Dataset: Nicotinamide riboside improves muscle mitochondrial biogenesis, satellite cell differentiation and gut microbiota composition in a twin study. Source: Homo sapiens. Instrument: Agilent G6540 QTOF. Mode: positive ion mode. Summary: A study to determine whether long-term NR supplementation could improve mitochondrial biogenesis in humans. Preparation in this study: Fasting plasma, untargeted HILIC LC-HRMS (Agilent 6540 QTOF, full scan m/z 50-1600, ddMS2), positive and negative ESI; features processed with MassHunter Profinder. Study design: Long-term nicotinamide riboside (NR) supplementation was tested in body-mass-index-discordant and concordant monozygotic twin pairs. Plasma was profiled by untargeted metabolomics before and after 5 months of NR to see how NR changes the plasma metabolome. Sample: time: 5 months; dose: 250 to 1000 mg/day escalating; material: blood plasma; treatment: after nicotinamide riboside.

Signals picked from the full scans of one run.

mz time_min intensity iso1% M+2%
708.504 3.16 4.4e2 - -
347.311 3.16 4.0e2 - -
308.294 3.17 1.7e3 - -
213.142 3.17 5.8e2 - -
250.179 3.17 5.4e2 - -
185.164 3.17 5.3e2 - -
428.380 3.17 4.7e2 - -
196.144 3.17 4.2e2 - -
391.340 3.18 5.3e2 - -
572.457 3.18 4.0e2 - -
312.324 3.19 8.8e2 - -
325.199 3.19 4.5e2 - -
282.277 3.20 8.9e2 - -
496.338 3.20 6.6e2 - -
195.149 3.20 5.4e2 - -
333.301 3.21 7.4e2 - -
229.198 3.21 4.5e2 - -
365.343 3.21 4.2e2 - -
198.157 3.21 4.0e2 - -
409.371 3.22 7.1e2 - -
577.516 3.22 5.3e2 - -
601.474 3.22 4.3e2 - -
347.315 3.22 4.3e2 - -
391.345 3.23 5.3e2 - -
659.512 3.23 5.2e2 - -
378.321 3.23 4.9e2 - -
213.145 3.23 4.1e2 - -
111.091 3.23 3.7e2 - -
193.142 3.24 8.2e2 - -
316.319 3.24 5.1e2 - -
381.338 3.24 5.0e2 - -
212.175 3.24 3.9e2 - -
410.347 3.24 3.8e2 - -
60.080 3.25 8.1e2 - -
90.935 3.25 4.9e2 - -
190.912 3.26 1.1e3 - -
422.302 3.26 8.9e2 - -
575.488 3.26 7.2e2 54 -
281.090 3.26 5.9e2 - -
283.177 3.26 4.8e2 - -
358.833 3.27 1.4e3 - -
266.151 3.27 1.1e3 - -
701.407 3.27 9.4e2 59 -
274.873 3.27 7.8e2 - -
376.296 3.27 7.3e2 - -
526.754 3.27 7.0e2 - -
230.187 3.27 6.0e2 - -
199.133 3.27 5.6e2 - -
200.128 3.27 4.3e2 - -
244.078 3.27 3.9e2 - -
189.053 3.28 1.1e3 - -
694.675 3.28 7.3e2 - -
946.558 3.28 7.2e2 - -
731.129 3.28 4.1e2 - -
628.688 3.29 1.9e3 - -
183.005 3.29 8.0e2 - -
462.764 3.29 5.7e2 - -
797.613 3.29 4.6e2 - -
1216.413 3.30 2.2e3 - -
1174.434 3.30 1.2e3 - -
445.291 3.30 1.1e3 - -
1466.295 3.30 1.0e3 - -
1005.512 3.30 9.9e2 73 53
1470.295 3.30 9.2e2 - -
1551.255 3.30 6.8e2 - -
466.293 3.30 6.8e2 - -
1172.432 3.30 4.6e2 - -
1552.755 3.30 4.4e2 62 -
459.771 3.30 3.9e2 - -
417.280 3.30 3.9e2 - -
1300.375 3.31 2.1e3 - -
1384.335 3.31 2.1e3 38 -
1298.375 3.31 1.4e3 90 -
1382.338 3.31 1.3e3 59 -
401.264 3.31 1.2e3 - -
473.322 3.31 1.1e3 32 -
385.270 3.31 1.1e3 - -
1215.420 3.31 1.1e3 - -
966.526 3.31 1.0e3 - -
1173.430 3.31 1.0e3 - -
921.552 3.31 7.9e2 - -
460.309 3.31 7.6e2 - -
372.258 3.31 7.1e2 - -
1259.391 3.31 6.8e2 - -
1596.244 3.31 5.4e2 - -
1509.272 3.31 4.4e2 - -
1512.270 3.31 4.3e2 - -
374.809 3.32 2.1e3 - -
80.993 3.32 1.5e3 - -
517.348 3.32 1.3e3 - -
1302.372 3.32 1.2e3 30 33
1090.475 3.32 1.1e3 39 40
1554.257 3.32 1.0e3 - -
714.648 3.32 9.9e2 - -
1257.394 3.32 9.9e2 - -
357.238 3.32 7.8e2 - -
386.271 3.32 4.7e2 - -
923.549 3.32 4.6e2 - -
1594.247 3.32 4.5e2 127 -
920.549 3.32 4.5e2 - -
